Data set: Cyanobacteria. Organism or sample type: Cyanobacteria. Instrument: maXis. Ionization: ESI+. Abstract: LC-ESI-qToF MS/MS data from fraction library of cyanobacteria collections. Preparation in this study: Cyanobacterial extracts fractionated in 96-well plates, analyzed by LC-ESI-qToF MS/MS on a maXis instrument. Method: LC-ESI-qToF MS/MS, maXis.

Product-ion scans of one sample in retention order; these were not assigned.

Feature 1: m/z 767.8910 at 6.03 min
[363.2482,100; 367.2238,86; 427.2429,80; 368.2260,38; 428.2484,34; 361.2310,32; 365.1350,29; 364.2550,18; 366.1383,13; 429.2529,12; 321.2431,12; 366.2559,12; 362.2335,11; 339.2015,10; 359.2262,10; 346.2592,9; 367.1360,9; 163.1193,8; 357.2039,8; 369.2321,8; 327.1945,8; 379.2525,8]

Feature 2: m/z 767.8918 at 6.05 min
[363.2479,100; 367.2217,89; 427.2433,77; 365.1346,44; 428.2474,28; 364.2533,25; 361.2350,25; 368.2246,21; 366.1372,21; 362.2656,13; 269.1073,12; 321.2327,11; 429.2503,10; 369.2275,10; 365.2531,9; 215.1076,8; 365.2212,7; 149.0211,6; 559.2875,6; 110.0563,6; 381.9528,6; 379.2375,6]

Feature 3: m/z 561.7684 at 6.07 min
[411.2550,100; 307.2575,95; 121.0930,68; 407.1736,68; 139.0363,67; 427.2493,67; 162.8448,63; 405.3643,63; 525.4868,63; 559.4719,63; 171.0948,60; 177.1666,60; 425.7330,60; 150.0528,59; 320.9403,59; 153.0411,56; 179.1729,56; 133.0996,55; 199.1458,55; 290.2265,55; 542.1512,55; 217.0995,54]

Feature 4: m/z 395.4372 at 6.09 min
[317.2074,100; 318.2112,27; 235.1301,20; 249.1465,11; 393.2606,9; 321.2367,8; 361.2358,8; 379.3012,7; 307.1444,5; 319.2245,5; 335.1643,4; 351.1836,4; 353.1709,4; 380.3079,4; 112.0505,3; 355.6563,3; 325.1176,3; 353.6554,3; 160.0413,3; 337.1690,3; 193.1576,3; 339.1892,3]

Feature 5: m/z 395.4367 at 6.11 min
[317.2080,100; 235.1288,35; 361.2338,24; 318.2137,23; 249.1439,21; 393.2631,21; 319.2208,16; 211.0588,10; 321.2444,10; 334.1667,10; 233.1436,9; 286.3112,9; 379.2938,9; 365.1751,9; 183.1284,8; 393.2123,8; 351.1903,8; 214.0147,8; 248.1084,7; 254.2005,7; 321.0474,7; 349.0936,7]

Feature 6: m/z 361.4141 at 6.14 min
[234.1420,100; 341.1718,100; 359.1541,88; 299.1479,76; 359.2159,76; 345.2524,72; 341.1314,69; 359.2537,69; 299.8228,68; 273.0810,65; 295.2307,64; 197.0454,63; 203.1019,61; 297.9892,60; 279.2314,59; 321.1041,59; 279.1513,58; 282.8971,58; 195.1368,55; 341.2490,55; 355.0552,55; 283.1716,54]

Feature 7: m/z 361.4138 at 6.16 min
[359.2106,100; 233.1436,40; 269.2803,36; 203.1758,35; 163.1548,35; 279.1573,34; 324.1386,34; 320.2146,33; 287.1736,32; 222.8927,31; 292.9242,31; 292.0633,30; 190.1028,30; 326.0975,30; 157.1071,29; 239.0564,29; 315.1917,29; 250.0805,28; 149.0600,28; 174.9184,27; 217.0673,27; 155.9794,27]

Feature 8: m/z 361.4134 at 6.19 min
[359.1772,100; 341.2053,76; 328.7079,70; 178.1226,61; 218.0960,61; 207.0972,60; 320.2173,60; 208.2614,58; 153.0880,57; 319.2538,57; 342.1947,57; 174.0696,55; 264.1140,55; 310.1291,53; 226.9841,52; 259.2025,52; 261.0541,52; 274.0687,52; 222.0885,51; 325.2251,51; 268.0900,50; 275.0941,50]

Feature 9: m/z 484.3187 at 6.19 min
[482.0789,100; 448.1017,47; 446.0997,25; 447.1350,9; 427.2825,9; 133.0997,9; 162.9694,8; 450.0917,8; 75.9710,8; 410.1419,8; 214.1545,8; 407.0936,8; 186.1050,7; 276.1479,7; 294.1892,7; 155.1481,7; 235.0923,7; 450.1569,7; 482.0291,7; 246.0380,7; 337.1963,7; 478.8338,7]

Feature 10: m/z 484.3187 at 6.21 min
[482.0779,100; 446.1005,25; 448.0992,24; 450.0952,11; 447.1046,9; 446.1457,6; 412.1236,5; 410.1177,4; 411.1291,3; 449.1042,3; 405.1944,3; 481.2853,3; 452.0835,3; 424.1866,2; 363.3254,2; 318.0381,2; 397.1660,2; 407.1891,2; 427.0929,2; 365.0038,2; 457.3235,2]

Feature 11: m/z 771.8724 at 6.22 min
[472.0926,100; 464.0884,88; 484.0741,88; 489.0452,80; 308.1494,72; 308.9490,66; 471.0515,66; 480.2364,66; 307.1505,61; 472.0609,59; 185.0517,58; 289.2138,57; 213.1190,55; 427.2369,55; 462.0973,55; 646.7700,55; 250.0552,54; 318.2084,54; 336.1554,54; 448.0986,54; 187.0425,53; 206.1303,53]

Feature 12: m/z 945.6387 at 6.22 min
[484.0746,100; 482.0781,56; 486.0739,43; 448.0970,32; 446.1005,28; 485.0789,24; 487.0766,14; 483.0815,13; 488.0696,12; 450.0988,5; 449.1036,5; 412.1233,5; 451.0914,5; 337.2014,4; 489.0738,4; 447.1050,4; 649.4224,3; 410.1249,3; 269.1046,3; 452.1029,2; 202.1446,2; 500.0897,2]

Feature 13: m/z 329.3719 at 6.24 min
[286.3083,100; 174.9788,78; 144.0474,76; 319.1925,76; 214.0966,69; 169.0913,65; 225.1677,63; 241.0353,63; 276.9481,63; 283.1212,63; 269.1357,62; 319.2454,58; 327.0679,58; 295.1630,56; 209.0197,55; 270.2637,53; 327.1996,53; 327.1255,51; 141.0801,50; 250.1400,50; 267.1180,49; 105.0648,47]

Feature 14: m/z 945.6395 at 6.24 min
[484.0738,100; 482.0783,53; 486.0713,39; 448.0975,24; 485.0775,18; 446.0993,17; 483.0797,16; 487.0794,9; 450.0955,7; 447.1027,7; 488.0672,7; 449.0994,5; 410.1238,5; 412.1238,3; 451.1028,2; 337.2014,2]

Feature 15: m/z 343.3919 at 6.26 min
[341.2096,100; 285.2198,90; 325.2110,79; 281.1431,74; 301.2027,69; 261.2791,68; 139.1091,67; 320.1566,66; 197.0874,63; 145.1027,62; 181.8516,62; 319.1939,61; 172.0879,57; 189.0836,57; 123.1158,55; 146.1135,55; 254.0578,55; 260.1771,54; 195.1425,52; 286.2404,52; 299.1997,52; 167.0923,51]

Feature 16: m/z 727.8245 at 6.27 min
[598.5245,100; 265.1384,98; 279.1615,98; 622.7141,95; 319.1961,88; 391.7326,88; 500.1612,86; 488.0515,85; 385.1249,83; 456.5581,83; 161.0900,81; 725.3138,80; 337.2058,76; 601.7709,75; 709.4116,75; 266.1420,71; 322.1320,71; 367.1168,71; 726.2949,69; 182.0744,68; 377.2235,68; 428.2041,68]

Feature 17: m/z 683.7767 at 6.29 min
[226.9453,100; 186.0861,97; 362.9202,93; 365.2285,93; 501.8852,90; 216.1012,86; 313.1852,86; 396.9446,81; 621.2309,81; 612.1638,80; 428.9460,78; 314.1155,76; 345.1384,76; 611.2435,76; 159.0410,75; 403.2448,75; 597.3180,75; 367.2238,73; 385.1721,73; 387.2367,73; 499.0808,73; 257.1117,71]

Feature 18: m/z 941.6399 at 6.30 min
[482.0760,100; 484.0763,98; 486.0700,45; 446.1008,24; 483.0841,22; 485.0738,20; 448.0970,19; 487.0796,12; 410.1352,12; 450.0869,11; 867.6242,8; 482.5814,8; 412.1315,8; 480.0888,7; 484.1782,7; 249.0749,7; 296.0899,7; 315.1849,7; 553.1407,7; 559.2458,7; 343.2210,7; 481.2179,6]

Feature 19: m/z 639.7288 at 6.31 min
[343.2227,100; 638.1968,78; 271.1874,74; 337.2401,71; 382.2021,71; 225.1503,70; 416.1725,67; 545.2416,67; 329.2023,66; 595.2532,63; 625.2841,63; 228.1277,62; 307.1438,62; 183.1177,61; 329.0327,61; 623.3948,61; 221.1584,59; 482.9485,59; 161.0926,58; 323.8881,58; 327.3349,58; 468.9797,58]

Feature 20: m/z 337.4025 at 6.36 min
[149.0929,100; 194.1261,48; 319.2245,37; 207.0982,33; 335.2202,30; 206.1268,29; 257.1391,25; 150.0939,22; 195.0972,22; 223.1274,18; 314.1388,17; 248.1312,17; 249.1455,16; 291.1263,16; 251.1624,13; 195.1296,13; 320.2565,13; 247.1267,13; 258.2733,12; 177.1199,12; 133.1020,11; 320.2267,10]

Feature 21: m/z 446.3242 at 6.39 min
[245.1471,100; 412.1219,42; 410.1230,38; 411.1268,29; 353.2006,20; 444.0852,14; 128.0613,14; 171.0740,13; 335.2514,13; 337.2350,13; 410.0172,13; 225.0801,12; 365.6580,12; 164.9975,12; 245.0806,12; 383.1476,12; 113.0848,12; 243.1221,11; 192.0059,11; 413.9427,11; 444.2685,11; 179.1676,11]

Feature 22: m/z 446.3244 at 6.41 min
[410.1232,100; 245.1467,49; 412.1242,49; 411.1280,34; 245.1138,18; 425.2390,17; 238.1436,16; 161.0496,14; 246.1471,14; 287.9598,14; 414.0733,14; 227.0979,14; 384.2116,14; 220.0530,13; 234.1169,13; 263.1252,13; 187.1079,13; 229.0391,13; 371.2456,12; 151.1419,12; 181.0930,12; 412.0851,12]

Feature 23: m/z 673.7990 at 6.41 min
[359.2145,100; 363.2489,32; 360.2172,24; 191.0690,17; 257.1132,16; 341.2069,15; 357.1938,11; 358.2006,8; 187.0695,7; 217.0731,7; 342.1967,7; 361.2270,6; 364.2499,6; 334.1921,6; 215.1163,6; 207.0942,5; 379.1039,5; 357.2299,5; 160.0462,5; 204.1014,5; 338.1540,5; 174.1246,5]

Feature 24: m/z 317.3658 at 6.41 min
[279.2296,100; 275.1485,71; 280.2441,63; 183.1364,60; 257.1001,60; 201.1457,55; 257.1447,50; 149.0940,47; 239.1301,47; 276.1477,44; 165.1330,36; 289.0548,36; 99.0834,35; 106.0728,35; 161.1254,34; 235.1714,34; 239.0912,33; 237.1804,31; 275.1155,31; 157.0522,30; 95.0430,30; 95.0973,30]

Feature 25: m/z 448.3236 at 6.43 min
[446.1013,100; 410.1239,35; 412.1208,23; 337.2289,15; 413.1267,10; 257.1036,7; 245.1419,7; 411.0975,7; 343.0674,6; 223.0918,6; 369.2395,6; 415.3528,6; 418.0457,6; 249.1688,6; 446.7768,6; 201.0514,6; 411.1506,6; 134.0885,6; 191.0037,6; 335.1843,6; 173.1310,6; 199.1361,5]

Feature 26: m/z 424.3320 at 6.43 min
[157.0392,100; 392.0929,78; 394.0887,68; 333.0567,48; 131.0839,45; 335.0497,44; 359.2098,38; 396.1191,33; 159.0363,33; 121.0627,29; 398.1276,29; 105.0694,27; 396.0873,26; 306.0706,25; 334.0633,24; 157.0634,23; 269.0851,23; 337.0528,21; 308.0626,19; 395.0892,19; 421.2372,19; 158.0445,18]

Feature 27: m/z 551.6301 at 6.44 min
[353.2024,100; 257.1028,96; 239.0910,80; 509.1500,75; 91.0568,65; 148.0391,58; 251.1073,54; 270.1169,54; 533.3660,52; 137.0237,48; 219.0094,48; 401.0738,48; 447.4672,48; 259.1158,47; 386.2542,46; 460.1065,45; 155.0960,44; 235.1329,44; 365.0875,44; 175.1053,43; 240.0974,43; 189.0891,41]

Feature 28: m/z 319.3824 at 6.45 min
[317.2074,100; 275.1967,30; 257.1071,19; 239.0954,18; 275.1149,16; 303.2194,16; 162.9796,13; 245.1151,13; 301.2304,12; 201.0148,12; 158.9958,12; 143.0845,11; 165.1765,11; 144.1050,11; 193.1934,11; 216.1654,11; 227.0950,11; 163.1091,10; 257.1416,10; 253.0946,10; 134.9817,10; 252.1553,10]

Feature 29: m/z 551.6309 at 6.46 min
[257.1063,100; 335.1850,83; 426.2220,63; 287.1462,58; 303.1384,58; 259.1095,52; 296.1445,52; 465.2520,52; 451.2483,51; 353.1996,50; 453.1507,49; 370.0621,48; 141.0496,47; 215.9168,46; 298.9555,46; 183.1392,45; 189.0591,45; 215.0917,45; 353.7113,45; 171.0640,44; 241.1098,44; 260.1355,44]

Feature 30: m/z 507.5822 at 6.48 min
[421.2247,100; 239.0913,61; 505.1571,61; 280.2397,44; 282.1315,43; 134.9632,42; 275.1204,42; 145.1003,40; 187.0753,40; 464.0244,40; 257.1052,40; 171.0663,39; 269.1009,39; 292.1382,38; 319.0611,38; 354.2054,38; 231.1217,37; 289.0759,36; 379.1854,36; 462.3329,36; 360.2110,35; 139.0270,35]

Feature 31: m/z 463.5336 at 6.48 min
[371.0055,100; 430.0601,83; 155.0422,61; 434.0947,54; 236.0459,51; 335.1877,48; 429.0615,43; 442.2132,40; 181.0154,39; 179.0009,38; 373.0198,36; 173.7966,34; 275.2095,34; 141.0329,34; 110.9558,33; 167.0727,33; 309.2466,33; 332.1801,33; 437.0982,31; 156.0766,31; 162.0511,31; 178.0125,31]

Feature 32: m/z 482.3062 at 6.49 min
[480.0593,100; 446.1089,57; 450.0160,51; 335.1896,46; 177.0010,40; 219.0713,40; 154.1632,38; 264.0795,35; 319.1642,34; 399.2708,34; 403.7401,34; 443.3562,34; 115.0506,33; 195.0106,33; 192.0832,32; 295.0737,32; 415.1299,32; 195.1481,31; 214.9968,31; 403.1616,31; 237.0978,30; 419.2061,30]

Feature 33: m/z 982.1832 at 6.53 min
[667.4465,100; 211.0615,91; 335.1889,83; 229.0733,52; 353.1985,52; 359.2140,44; 668.4492,41; 371.2110,39; 507.3004,38; 383.1734,33; 247.0847,26; 336.1919,22; 341.2010,16; 508.3009,16; 369.1925,14; 669.4458,14; 354.2028,13; 673.4649,13; 355.1917,12; 212.0664,12; 671.4316,12; 225.0801,10]

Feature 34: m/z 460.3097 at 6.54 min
[139.0268,100; 428.0526,95; 195.0083,90; 426.0553,77; 371.0044,76; 458.0865,74; 430.0572,71; 206.0448,56; 335.0386,51; 432.0810,50; 427.0582,48; 433.1264,45; 208.0461,44; 423.0527,44; 95.0470,43; 399.0285,43; 131.0873,43; 139.9859,42; 217.0264,42; 229.0845,42; 458.0299,42; 102.8940,41]

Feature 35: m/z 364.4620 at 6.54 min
[207.0963,100; 319.2182,20; 286.3061,12; 247.0870,12; 229.0733,10; 208.1008,9; 289.0720,9; 353.1955,9; 335.1877,8; 108.0906,8; 198.1617,8; 211.0610,8; 263.2467,8; 222.1498,7; 177.1240,7; 194.1417,7; 362.2361,7; 192.1288,6; 137.0540,6; 109.1004,6; 155.0738,6; 235.1259,6]

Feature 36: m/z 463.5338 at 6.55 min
[430.0591,100; 195.0165,63; 432.0657,50; 175.0020,32; 461.0326,31; 177.0020,31; 337.1579,30; 434.0847,27; 379.7979,27; 429.0654,26; 125.0152,26; 175.0422,25; 421.1119,25; 234.0424,25; 98.1149,24; 145.1051,23; 167.0486,23; 171.0559,23; 293.2149,23; 414.1737,23; 423.1344,22; 198.0132,21]

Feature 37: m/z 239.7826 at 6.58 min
[225.1409,100; 201.1808,48; 211.0589,47; 218.1292,36; 139.0527,32; 174.0850,30; 184.0989,29; 213.0812,29; 154.1063,28; 189.0986,28; 109.0982,26; 136.0634,26; 202.1814,26; 157.0871,25; 167.0408,25; 196.9785,25; 159.0910,24; 235.1165,24; 124.1312,23; 183.0798,23; 149.1135,23; 174.0484,23]

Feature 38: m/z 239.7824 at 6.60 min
[204.1171,100; 218.1328,55; 149.1330,43; 165.1014,41; 151.0887,31; 140.0966,29; 181.0878,27; 137.0237,26; 205.1119,26; 129.0550,25; 150.0748,25; 151.0343,25; 100.9835,24; 221.0785,24; 225.1408,24; 139.1021,23; 173.0656,23; 230.0974,23; 225.0786,22; 168.0943,22; 154.1114,22; 229.0723,22]

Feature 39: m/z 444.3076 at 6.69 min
[241.0236,100; 109.1046,99; 441.2560,94; 441.3120,94; 281.1535,90; 409.1721,90; 442.3209,84; 442.2765,81; 104.9182,79; 371.2002,78; 402.2667,78; 155.0367,76; 367.2491,76; 369.1980,73; 411.0216,70; 110.0398,69; 169.0943,69; 263.0320,69; 377.2765,69; 200.0316,67; 355.2176,67; 380.0969,67]

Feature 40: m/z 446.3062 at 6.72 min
[444.0863,100; 151.1101,11; 174.0327,11; 324.1135,11; 188.1135,11; 444.2867,11; 369.1707,10; 377.2582,10; 288.1422,10; 318.2086,10; 413.1204,10; 184.1017,10; 166.0471,10; 443.0042,10; 184.0504,9; 189.0863,9; 220.0117,9; 443.2388,9; 444.4460,9; 216.9823,9; 223.1126,9; 140.0329,9]

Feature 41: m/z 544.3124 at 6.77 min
[542.0428,100; 465.1346,15; 280.1361,11; 415.9324,11; 168.0915,10; 503.0316,10; 126.0539,10; 124.0624,9; 147.1132,9; 294.1751,9; 318.2970,9; 209.9846,9; 470.1071,9; 86.9145,9; 384.2503,9; 432.1035,9; 403.2281,8; 278.1117,8; 417.1223,8; 507.4986,8; 358.0048,8; 498.4977,8]

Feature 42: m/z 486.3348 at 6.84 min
[484.0953,100; 484.0626,77; 450.1156,52; 448.1155,37; 412.1404,33; 396.0727,28; 217.0350,21; 400.0824,20; 430.1073,20; 398.0872,17; 170.0911,17; 452.1062,15; 304.1347,14; 153.0682,14; 358.3666,14; 464.9548,14; 439.1931,13; 465.3926,13; 483.0515,13; 128.9545,12; 364.1035,12; 155.0761,12]

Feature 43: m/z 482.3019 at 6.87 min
[480.0604,100; 412.1444,82; 446.0843,73; 444.0897,72; 448.1136,66; 394.0572,53; 449.1208,48; 441.2968,37; 189.0342,35; 193.1102,32; 479.3358,32; 349.6660,31; 319.6937,30; 432.1035,30; 450.1183,30; 442.0202,30; 162.9920,29; 348.9631,29; 217.0788,28; 105.0709,27; 158.1037,27; 223.0886,27]

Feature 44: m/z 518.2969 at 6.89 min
[482.0605,100; 480.0615,72; 484.0530,61; 483.0638,31; 516.0363,25; 485.0544,16; 481.0653,12; 353.9686,11; 427.1003,11; 357.2141,10; 439.0433,10; 482.6541,10; 259.1697,9; 516.3486,9; 255.2097,9; 291.9708,9; 408.1730,9; 407.9279,8; 444.0805,8; 446.0784,8; 482.1297,8; 175.1444,8]

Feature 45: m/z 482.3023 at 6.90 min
[450.1118,100; 480.0595,53; 448.1117,51; 449.1281,50; 396.0558,44; 446.0792,44; 412.1403,37; 444.0857,32; 271.0327,32; 161.0896,29; 176.0541,28; 240.0753,28; 240.0506,27; 480.5713,27; 257.1492,26; 394.0586,26; 406.1054,26; 414.1321,26; 445.0870,26; 209.0051,26; 295.1071,26; 422.9793,26]

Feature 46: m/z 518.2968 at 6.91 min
[482.0584,100; 480.0605,84; 516.0352,46; 484.0594,33; 483.0610,30; 481.0576,30; 194.0469,8; 140.0680,7; 330.2132,7; 150.0307,7; 423.0271,7; 440.2396,7; 447.1930,7; 467.8762,7; 119.9177,6; 516.2767,6; 224.1447,6; 388.6819,6; 231.0819,6; 295.1688,6; 485.0609,6; 476.3152,6]

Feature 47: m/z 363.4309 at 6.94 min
[234.1551,100; 286.3087,81; 135.0758,76; 361.2321,67; 287.3153,30; 346.2641,28; 236.1764,25; 174.1062,24; 322.0713,23; 329.2511,23; 175.1132,23; 281.1230,23; 344.3622,23; 350.1427,23; 351.2009,23; 146.1928,22; 285.8500,22; 234.1856,22; 193.1242,21; 227.9653,21; 110.0751,20; 123.0760,20]

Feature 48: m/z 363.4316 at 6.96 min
[234.1576,100; 275.1628,48; 345.2390,34; 286.3078,32; 235.1255,32; 235.1608,26; 361.2389,21; 135.0784,20; 289.1712,20; 276.1581,19; 335.1530,19; 287.3132,18; 223.1259,18; 175.1050,17; 294.1992,16; 246.1408,15; 193.1242,15; 236.1352,14; 324.1027,14; 304.2699,13; 247.1752,13; 315.1245,13]

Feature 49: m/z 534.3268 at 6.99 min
[532.0597,100; 531.3128,39; 454.0454,26; 531.3831,23; 448.9662,22; 133.0650,21; 497.0857,21; 532.3880,21; 91.0509,20; 458.0637,20; 532.3410,20; 76.0177,20; 340.8739,19; 504.5308,19; 510.1779,19; 384.0746,19; 492.6506,19; 324.7761,18; 283.1379,17; 257.1398,17; 301.1470,17; 459.2867,17]

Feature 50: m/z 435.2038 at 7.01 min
[432.9879,100; 301.0849,29; 401.0652,27; 264.0229,25; 308.0052,25; 181.0526,24; 225.9716,23; 358.7580,23; 433.2834,22; 155.0844,22; 367.1772,22; 250.0833,22; 170.0707,21; 175.0077,21; 310.0619,21; 245.2392,20; 390.0355,20; 173.9984,19; 269.0776,19; 319.1921,19; 353.9053,19; 355.2241,18]

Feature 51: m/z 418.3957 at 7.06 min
[382.2106,100; 127.0342,31; 147.0576,31; 264.9160,26; 322.0780,25; 208.1060,24; 317.0061,24; 103.0634,23; 350.8954,23; 136.9722,23; 221.1373,22; 338.3439,22; 383.2068,21; 119.0847,20; 199.0221,20; 403.4077,20; 157.0396,20; 237.0178,20; 127.1486,20; 303.2189,20; 313.1633,20; 228.0011,19]

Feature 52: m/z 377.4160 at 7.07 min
[375.2559,100; 223.1293,94; 209.0025,46; 245.9939,44; 287.0448,44; 265.1169,43; 128.0724,39; 155.0090,39; 214.1163,39; 315.1418,39; 170.0785,39; 277.2097,39; 215.0668,38; 279.1801,38; 244.0784,37; 283.0677,37; 360.2407,37; 375.1390,37; 103.0049,36; 239.0223,36; 332.2811,36; 177.0192,35]

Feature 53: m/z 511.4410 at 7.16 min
[429.2591,100; 430.2617,38; 431.2663,7; 476.1293,5; 369.2379,4; 131.0459,3; 478.1362,3; 194.8781,3; 493.0523,3; 370.2388,3; 147.1154,3; 159.1101,3; 446.4399,3; 196.0604,3; 228.9453,3; 297.1822,3; 251.9778,3; 388.1602,3; 301.9899,3; 399.0671,3; 423.1906,3; 476.0747,2]

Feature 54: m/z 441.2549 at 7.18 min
[439.0359,100; 405.0571,32; 403.0590,22; 404.0609,9; 407.0515,8; 363.2471,6; 406.0554,6; 366.0773,6; 403.0160,6; 238.0112,5; 390.0520,5; 364.2130,5; 372.0659,5; 426.3566,5; 305.0613,4; 218.0471,4; 362.1426,4; 408.0577,4; 104.1266,4; 438.7879,4; 278.2209,4; 362.0782,4]

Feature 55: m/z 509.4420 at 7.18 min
[429.2586,100; 430.2618,29; 443.0341,12; 348.2755,9; 472.0606,8; 441.0338,7; 145.1024,7; 400.0416,7; 335.2326,6; 185.1341,6; 225.1617,6; 506.0424,6; 126.0426,6; 207.1339,6; 507.3244,6; 271.1638,6; 439.0359,6; 227.1305,5; 261.9899,5; 286.0447,5; 321.2250,5; 432.2686,5]

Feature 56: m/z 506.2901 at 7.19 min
[429.2582,100; 430.2785,15; 470.0585,14; 423.0089,14; 441.0374,14; 439.0323,13; 468.0546,12; 459.0691,11; 197.0005,11; 459.0265,10; 446.0995,10; 429.2168,10; 263.0538,9; 334.1624,9; 175.1261,9; 421.0282,9; 429.0643,9; 177.1171,9; 277.2129,9; 369.2385,9; 229.0718,8; 410.0648,8]

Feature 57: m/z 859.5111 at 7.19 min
[441.0327,100; 443.0290,65; 439.0351,60; 442.0349,23; 440.0367,15; 405.0538,14; 445.0296,9; 403.0580,9; 444.0311,7; 407.0528,4; 404.0608,4; 406.0559,3; 408.0648,3]

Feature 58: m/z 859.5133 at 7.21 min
[441.0329,100; 439.0374,66; 443.0297,39; 442.0363,18; 440.0430,14; 403.0615,13; 445.0273,13; 444.0355,9; 405.0595,6; 446.0308,4; 404.0630,3; 439.3113,3; 398.2094,2; 407.0496,2; 102.0419,2; 406.0611,2; 294.6906,2; 366.0802,2; 784.2248,2]

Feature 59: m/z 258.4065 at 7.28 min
[197.9263,100; 229.0933,95; 166.0701,76; 220.9985,72; 162.9769,71; 228.1516,69; 256.2698,68; 210.1203,67; 239.1487,67; 152.1121,65; 217.0262,65; 220.1297,64; 172.1270,61; 227.0470,60; 175.9647,59; 196.9589,57; 243.1625,56; 212.1992,53; 164.0022,52; 195.9076,52; 189.1766,51; 216.0395,49]

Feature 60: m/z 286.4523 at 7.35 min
[284.3305,100; 284.2930,32; 267.0094,30; 191.0120,27; 116.1116,25; 208.0030,24; 219.1154,23; 131.0827,23; 220.9335,23; 261.0380,22; 194.0905,22; 198.0412,21; 240.0420,21; 239.1457,21; 245.1223,21; 188.0126,20; 147.0144,20; 177.0274,20; 194.0489,20; 145.1003,19; 207.1200,19; 211.9675,19]

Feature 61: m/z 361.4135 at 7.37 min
[286.3057,100; 359.2172,98; 279.1713,62; 346.1181,57; 159.1186,53; 191.1081,53; 318.1587,53; 261.1439,52; 257.1337,49; 285.2313,49; 359.3578,48; 359.2635,47; 284.2878,46; 304.0894,46; 311.2124,46; 345.1490,46; 345.2303,46; 226.9458,45; 229.0842,45; 287.3118,45; 189.1328,44; 253.0975,44]

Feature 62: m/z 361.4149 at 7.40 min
[286.3080,100; 265.1465,96; 250.0081,85; 133.0628,84; 195.0146,78; 280.9128,76; 321.1969,76; 341.2013,76; 286.3413,75; 281.2130,74; 282.9039,74; 127.0814,71; 337.9015,71; 173.0194,68; 283.1483,66; 359.2223,65; 143.0487,63; 295.1555,63; 317.1764,62; 324.1886,60; 250.0836,59; 105.0648,57]

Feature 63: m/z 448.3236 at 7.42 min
[446.0993,100; 411.1261,55; 414.1131,22; 410.1267,21; 412.1231,18; 319.0254,14; 353.0041,13; 141.0661,13; 192.9977,12; 152.0777,11; 251.1262,11; 227.0529,11; 279.0369,11; 155.0835,10; 143.1082,10; 155.0612,10; 217.0153,10; 230.0127,10; 390.9788,10; 446.7729,10; 163.0226,9; 372.9766,9]
